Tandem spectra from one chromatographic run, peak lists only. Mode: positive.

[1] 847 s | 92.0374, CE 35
52.0190 : 100
65.0267 : 10
65.0393 : 6
90.0267 : 7
92.0373 : 10

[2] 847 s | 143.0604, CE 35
54.9312 : 28
77.0225 : 35
77.0328 : 32
93.1174 : 29
101.0715 : 85
118.9677 : 100
119.9879 : 73
120.0239 : 36
137.9984 : 96
139.9500 : 35

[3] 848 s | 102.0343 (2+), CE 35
55.0551 : 5
55.8499 : 3
56.9655 : 100
57.7211 : 3
58.5055 : 13
58.6163 : 3
59.0611 : 87
60.0452 : 5
60.0644 : 4
60.0816 : 3
65.5679 : 3
67.5106 : 28
70.0133 : 10
74.0607 : 8
76.5158 : 17
79.0185 : 81
88.0237 : 67
88.6226 : 3
90.4692 : 3
90.5265 : 12
91.1820 : 3
97.0291 : 4
99.5317 : 13
147.1709 : 3
153.2254 : 3
164.4406 : 4

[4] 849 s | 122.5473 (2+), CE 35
55.1057 : 13
73.5191 : 14
76.9366 : 12
79.0184 : 25
82.0143 : 22
84.8614 : 12
86.2285 : 16
92.6379 : 12
92.8497 : 14
94.3748 : 13
100.0248 : 67
101.8408 : 14
115.4886 : 12
118.0350 : 24
127.9906 : 12
178.6933 : 14
181.7684 : 13
182.2931 : 14
190.1921 : 13
219.0956 : 18
219.1095 : 100
219.5449 : 12
222.9557 : 15

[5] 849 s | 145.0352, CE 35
62.9298 : 7
103.9560 : 7
121.9663 : 100
122.0194 : 1

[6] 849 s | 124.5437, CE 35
69.0091 : 32
83.0610 : 100
97.0698 : 25
101.0257 : 97
102.8722 : 34
107.0607 : 50
119.0359 : 61

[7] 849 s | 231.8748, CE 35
80.9485 : 100
119.8925 : 22
162.1070 : 24

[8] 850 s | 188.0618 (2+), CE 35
53.6090 : 18
57.0706 : 53
61.0628 : 13
66.5565 : 15
67.6605 : 14
68.4549 : 15
68.8297 : 15
72.5300 : 16
75.2930 : 15
88.0221 : 100
112.7876 : 18
123.9645 : 42
135.6444 : 18
146.9805 : 20
159.1582 : 17
177.8982 : 19
180.2956 : 22
219.2784 : 75
219.2920 : 67
231.9947 : 54
244.1301 : 19
250.0055 : 69
255.0116 : 27
273.0212 : 24
316.0738 : 18

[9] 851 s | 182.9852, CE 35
58.9541 : 3
72.9377 : 10
75.0269 : 4
90.9481 : 4
93.0372 : 7
94.9126 : 3
97.9693 : 3
98.9847 : 3
99.9803 : 12
107.0524 : 6
113.9640 : 86
117.9907 : 100
118.9676 : 13
118.9915 : 8
121.0683 : 15
131.9744 : 36
136.0011 : 80
137.0020 : 10
141.0064 : 13
141.9585 : 17
141.9834 : 6
149.0993 : 16
154.1048 : 4
154.9903 : 10
155.0990 : 3
159.0172 : 19
159.9693 : 24
182.9857 : 4

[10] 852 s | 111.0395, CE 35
77.9993 : 8
87.0046 : 100
88.0048 : 8
96.0098 : 18
97.0100 : 7
99.0142 : 1

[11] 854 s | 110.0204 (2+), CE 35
67.0550 : 1
68.9941 : 1
77.9994 : 5
81.0704 : 1
86.0069 : 6
86.5062 : 5
86.5088 : 1
87.0046 : 100
89.5074 : 3
95.0120 : 2
96.0098 : 18
97.5149 : 1
98.0141 : 2
98.5125 : 32
110.0203 : 5
111.9687 : 2
113.9640 : 26
131.9743 : 15
154.9903 : 3

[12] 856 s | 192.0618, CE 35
58.0658 : 6
80.9484 : 12
92.0849 : 7
100.0248 : 10
110.0089 : 7
119.0493 : 6
128.0194 : 100
133.0648 : 17
146.0297 : 30
151.0354 : 13
152.9964 : 6

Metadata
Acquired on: Thermo Q Exactive HF hybrid Orbitrap
Run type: pooled QC
Sample: material: Phytoplankton
Dataset: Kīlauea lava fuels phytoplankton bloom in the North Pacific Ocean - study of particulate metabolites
